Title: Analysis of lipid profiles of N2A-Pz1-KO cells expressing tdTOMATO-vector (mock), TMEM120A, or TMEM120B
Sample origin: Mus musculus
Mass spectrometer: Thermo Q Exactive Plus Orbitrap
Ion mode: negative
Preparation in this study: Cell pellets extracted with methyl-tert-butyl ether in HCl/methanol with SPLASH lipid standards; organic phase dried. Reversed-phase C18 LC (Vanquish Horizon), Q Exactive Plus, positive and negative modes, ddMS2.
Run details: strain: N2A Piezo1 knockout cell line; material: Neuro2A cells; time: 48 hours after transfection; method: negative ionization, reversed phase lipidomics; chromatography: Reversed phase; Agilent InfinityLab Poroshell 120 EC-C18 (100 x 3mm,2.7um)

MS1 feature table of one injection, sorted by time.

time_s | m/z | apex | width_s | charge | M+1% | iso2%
888 | 686.4718 | 1.5e5 | 19 | - | - | -
888 | 765.6275 | 1.4e5 | 14 | - | - | -
888 | 1011.7108 | 1.4e5 | 13 | - | - | -
888 | 691.5660 | 1.4e5 | 12 | - | - | -
888 | 882.6236 | 1.1e5 | 10 | - | - | -
888 | 773.6284 | 1.0e5 | 7 | - | - | -
888 | 698.5639 | 1.0e5 | 6 | - | - | -
889 | 755.6068 | 5.3e5 | 15 | 1 | 46 | -
889 | 621.5934 | 3.7e5 | 16 | 1 | 54 | -
889 | 646.6160 | 3.6e5 | 9 | 1 | 43 | -
889 | 699.5599 | 3.1e5 | 10 | 1 | 47 | -
889 | 878.6444 | 2.3e5 | 13 | - | - | -
889 | 658.5507 | 1.3e5 | 9 | - | - | -
889 | 741.6257 | 5.3e5 | 13 | - | - | -
889 | 725.5748 | 4.8e5 | 10 | 1 | 33 | -
889 | 1373.9449 | 4.1e5 | 16 | - | - | -
889 | 631.5077 | 3.7e5 | 9 | - | - | -
889 | 519.5144 | 2.7e5 | 14 | 1 | 49 | -
889 | 681.5260 | 2.5e5 | 10 | - | - | -
889 | 990.7205 | 2.0e5 | 16 | - | - | -
889 | 767.5859 | 1.7e5 | 13 | 1 | 69 | -
889 | 685.5467 | 1.7e5 | 9 | - | - | -
889 | 874.6937 | 1.6e5 | 13 | - | - | -
889 | 735.6073 | 1.4e5 | 8 | - | - | -
889 | 752.6801 | 1.2e5 | 8 | - | - | -
889 | 887.7247 | 1.2e5 | 13 | - | - | -
889 | 810.6398 | 1.2e5 | 8 | - | - | -
889 | 912.7085 | 1.2e5 | 10 | - | - | -
889 | 505.4988 | 1.1e5 | 8 | - | - | -
889 | 648.5938 | 1.1e5 | 10 | - | - | -
889 | 875.6398 | 1.1e5 | 8 | - | - | -
889 | 776.5833 | 9.9e4 | 5 | - | - | -
889 | 505.4237 | 8.8e4 | 4 | - | - | -
890 | 699.4803 | 6.0e5 | 19 | - | - | -
890 | 952.7072 | 3.1e5 | 21 | - | - | -
890 | 717.5682 | 2.6e5 | 11 | 1 | 48 | -
890 | 685.5917 | 2.5e5 | 10 | - | - | -
890 | 1010.7073 | 2.5e5 | 14 | - | - | -
890 | 694.5724 | 2.0e5 | 12 | - | - | -
890 | 931.6789 | 1.8e5 | 13 | 1 | 54 | -
890 | 772.6250 | 1.8e5 | 15 | - | - | -
890 | 904.6607 | 1.5e5 | 15 | - | - | -
890 | 991.8191 | 1.3e5 | 8 | - | - | -
890 | 690.6419 | 1.2e5 | 10 | - | - | -
890 | 874.6373 | 1.1e5 | 7 | - | - | -
890 | 979.7242 | 8.9e4 | 12 | - | - | -
891 | 743.5839 | 4.4e5 | 11 | - | - | -
891 | 223.0284 | 2.8e5 | 60 | - | - | -
891 | 732.6518 | 2.8e5 | 8 | 1 | 47 | -
891 | 639.6298 | 2.4e5 | 17 | 1 | 57 | -
891 | 1421.9512 | 2.2e5 | 15 | - | - | -
891 | 660.5226 | 1.9e5 | 13 | - | - | -
891 | 711.4795 | 1.5e5 | 13 | - | - | -
891 | 711.5787 | 1.2e5 | 11 | - | - | -
891 | 633.5038 | 1.2e5 | 10 | - | - | -
891 | 989.6447 | 1.1e5 | 7 | - | - | -
891 | 671.5944 | 1.1e5 | 10 | - | - | -
891 | 1121.8194 | 1.0e5 | 4 | - | - | -
892 | 657.5231 | 6.6e5 | 12 | 1 | 57 | -
892 | 1074.6067 | 4.3e5 | 11 | 1 | 79 | -
892 | 636.5935 | 2.6e5 | 12 | - | - | -
892 | 876.6520 | 2.0e5 | 13 | 1 | 47 | -
892 | 965.7083 | 1.7e5 | 14 | - | - | -
892 | 465.3073 | 1.6e5 | 78 | - | - | -
892 | 999.7938 | 1.6e5 | 10 | - | - | -
892 | 486.8977 | 1.3e5 | 225 | - | - | -
892 | 1047.5854 | 1.1e5 | 9 | - | - | -
892 | 756.6539 | 1.1e5 | 8 | - | - | -
893 | 1156.6318 | 5.6e5 | 11 | - | - | -
893 | 958.6179 | 4.1e5 | 10 | 1 | 51 | -
893 | 697.6114 | 4.0e5 | 10 | - | - | -
893 | 312.2908 | 3.9e5 | 11 | - | - | -
893 | 1031.5908 | 3.6e5 | 11 | 1 | 66 | 39
893 | 475.4519 | 3.2e5 | 11 | - | - | -
893 | 1374.9497 | 2.8e5 | 18 | - | - | -
893 | 1447.9655 | 2.1e5 | 14 | 1 | 86 | -
893 | 760.3476 | 2.0e5 | 12 | - | - | -
893 | 1041.6200 | 1.5e5 | 9 | 1 | 70 | -
893 | 713.5738 | 1.5e5 | 11 | - | - | -
893 | 700.3255 | 1.4e5 | 10 | - | - | -
893 | 719.5851 | 1.3e5 | 10 | - | - | -
893 | 1133.6461 | 1.2e5 | 8 | - | - | -
893 | 789.6453 | 9.5e4 | 12 | - | - | -
893 | 285.0356 | 9.1e4 | 8 | - | - | -
894 | 533.5299 | 6.1e5 | 13 | 1 | 39 | -
894 | 684.5437 | 4.5e5 | 12 | - | - | -
894 | 1117.6516 | 4.2e5 | 10 | 1 | 61 | -
894 | 759.7625 | 2.3e5 | 13 | 1 | 57 | -
894 | 1422.9548 | 1.8e5 | 17 | - | - | -
894 | 1159.6061 | 1.6e5 | 8 | - | - | -
894 | 978.7207 | 1.4e5 | 11 | - | - | -
894 | 924.7084 | 1.1e5 | 8 | - | - | -
894 | 727.5696 | 9.8e4 | 5 | - | - | -
894 | 997.7875 | 5.5e5 | 11 | 1 | 73 | -
894 | 760.6266 | 4.7e5 | 13 | 1 | 62 | 17
894 | 488.8948 | 2.1e5 | 370 | - | - | -
894 | 995.6151 | 2.1e5 | 10 | 1 | 69 | -
894 | 615.5131 | 1.4e5 | 11 | - | - | -
894 | 751.5929 | 1.4e5 | 13 | - | - | -
894 | 667.6353 | 1.3e5 | 10 | - | - | -
894 | 669.5670 | 1.3e5 | 12 | - | - | -
894 | 931.5976 | 1.2e5 | 5 | - | - | -
894 | 750.5944 | 9.6e4 | 8 | - | - | -
895 | 712.4874 | 5.0e5 | 17 | 2 | 92 | -
895 | 1423.9678 | 3.8e5 | 19 | 1 | 87 | -
895 | 1413.9841 | 1.9e5 | 17 | 1 | 86 | -
895 | 659.5185 | 1.8e5 | 13 | - | - | -
895 | 1023.8018 | 1.7e5 | 11 | 1 | 82 | -
895 | 865.6689 | 1.6e5 | 16 | - | - | -
895 | 476.4553 | 1.5e5 | 8 | - | - | -
895 | 868.6449 | 1.5e5 | 10 | - | - | -
895 | 711.5610 | 1.4e5 | 23 | - | - | -
895 | 970.7130 | 1.3e5 | 13 | - | - | -
895 | 682.6382 | 1.3e5 | 6 | - | - | -
895 | 814.6349 | 1.1e5 | 8 | - | - | -
896 | 699.9820 | 5.5e5 | 16 | - | - | -
896 | 954.7214 | 4.8e5 | 14 | - | - | -
896 | 624.5922 | 3.2e5 | 4 | - | - | -
896 | 725.4951 | 2.8e5 | 14 | - | - | -
896 | 670.5908 | 2.4e5 | 9 | - | - | -
896 | 726.6625 | 2.3e5 | 13 | - | - | -
896 | 812.6558 | 2.3e5 | 15 | - | - | -
896 | 769.6011 | 2.2e5 | 13 | 1 | 56 | -
896 | 297.0471 | 1.9e5 | 29 | - | - | -
896 | 698.6152 | 1.7e5 | 11 | - | - | -
896 | 552.4992 | 1.4e5 | 11 | - | - | -
896 | 944.6984 | 1.4e5 | 10 | - | - | -
896 | 1134.8272 | 1.1e5 | 11 | - | - | -
896 | 288.9943 | 1.1e5 | 163 | - | - | -
896 | 570.5386 | 1.1e5 | 8 | - | - | -
896 | 1473.9799 | 1.0e5 | 14 | - | - | -
896 | 1723.2141 | 9.7e4 | 5 | - | - | -
897 | 916.7039 | 3.7e5 | 17 | 1 | 77 | -
897 | 720.6518 | 2.5e5 | 13 | 1 | 62 | -
897 | 1158.6035 | 2.4e5 | 11 | - | - | -
897 | 597.5572 | 1.7e5 | 8 | - | - | -
897 | 1157.6350 | 1.7e5 | 10 | - | - | -
897 | 656.5986 | 1.4e5 | 8 | - | - | -
897 | 901.7407 | 1.3e5 | 14 | - | - | -
897 | 950.7262 | 1.2e5 | 12 | - | - | -
897 | 666.5754 | 9.3e4 | 5 | - | - | -
897 | 1017.6583 | 8.3e4 | 6 | - | - | -
897 | 898.7384 | 7.6e4 | 5 | - | - | -
898 | 914.7245 | 3.3e5 | 16 | 1 | 58 | -
898 | 683.5409 | 3.2e5 | 11 | - | - | -
898 | 648.6201 | 2.7e5 | 12 | - | - | -
898 | 1375.9590 | 2.5e5 | 18 | 1 | 66 | -
898 | 819.8309 | 2.2e5 | 10 | 1 | 61 | -
898 | 710.5590 | 2.1e5 | 12 | - | - | -
898 | 847.8638 | 1.7e5 | 9 | - | - | -
898 | 689.5741 | 1.4e5 | 12 | - | - | -
898 | 1148.3399 | 1.3e5 | 12 | - | - | -
898 | 891.6847 | 1.3e5 | 21 | - | - | -
898 | 460.3301 | 1.2e5 | 173 | - | - | -
898 | 624.1044 | 1.1e5 | 7 | - | - | -
898 | 864.6635 | 9.8e4 | 13 | - | - | -
898 | 1255.6227 | 9.7e4 | 7 | - | - | -
898 | 740.6783 | 9.3e4 | 10 | - | - | -
898 | 964.7632 | 7.9e4 | 9 | - | - | -
899 | 549.5611 | 4.3e5 | 22 | 1 | 51 | -
899 | 624.5928 | 4.1e5 | 9 | 1 | 55 | -
899 | 788.6449 | 3.1e5 | 16 | - | - | -
899 | 437.4364 | 2.8e5 | 11 | - | - | -
899 | 725.9969 | 2.2e5 | 15 | - | - | -
899 | 640.5601 | 1.9e5 | 12 | - | - | -
899 | 1135.3311 | 1.9e5 | 14 | 2 | 116 | -
899 | 942.7215 | 1.4e5 | 14 | - | - | -
899 | 813.6591 | 1.3e5 | 11 | - | - | -
899 | 908.6765 | 1.2e5 | 18 | - | - | -
899 | 293.1793 | 1.1e5 | 52 | - | - | -
899 | 623.6366 | 3.9e5 | 11 | - | - | -
899 | 623.6316 | 1.9e5 | 11 | - | - | -
899 | 700.9894 | 1.8e5 | 19 | - | - | -
899 | 501.4676 | 1.3e5 | 10 | - | - | -
899 | 594.9631 | 7.1e4 | 3 | - | - | -
900 | 1402.9793 | 6.2e5 | 19 | - | - | -
900 | 1451.9980 | 5.0e5 | 21 | 1 | 113 | -
900 | 653.5830 | 2.6e5 | 10 | - | - | -
900 | 695.5846 | 2.2e5 | 13 | 1 | 47 | -
900 | 626.5645 | 1.1e5 | 9 | - | - | -
900 | 627.5682 | 1.0e5 | 8 | - | - | -
900 | 623.1177 | 8.2e4 | 7 | - | - | -
900 | 623.6515 | 7.6e4 | 6 | - | - | -
901 | 743.6414 | 4.7e5 | 9 | 1 | 47 | -
901 | 639.5568 | 4.4e5 | 15 | - | - | -
901 | 1012.7232 | 4.2e5 | 16 | - | - | -
901 | 648.6310 | 4.1e5 | 8 | 1 | 40 | -
901 | 733.5998 | 4.0e5 | 13 | 1 | 59 | -
901 | 831.8190 | 1.8e5 | 9 | 1 | 51 | -
901 | 1129.5938 | 1.7e5 | 12 | 1 | 60 | -
901 | 790.6566 | 1.6e5 | 11 | - | - | -
901 | 878.6671 | 1.4e5 | 11 | - | - | -
901 | 618.5835 | 1.2e5 | 11 | - | - | -
901 | 848.8669 | 1.2e5 | 8 | - | - | -
901 | 980.7363 | 1.1e5 | 18 | 1 | 90 | -
901 | 855.6715 | 8.5e4 | 9 | - | - | -
902 | 933.6934 | 4.6e5 | 15 | 1 | 44 | 22
902 | 692.6577 | 4.2e5 | 12 | 1 | 53 | -
902 | 1449.9812 | 3.0e5 | 24 | 1 | 88 | -
902 | 852.6535 | 2.5e5 | 13 | 1 | 69 | -
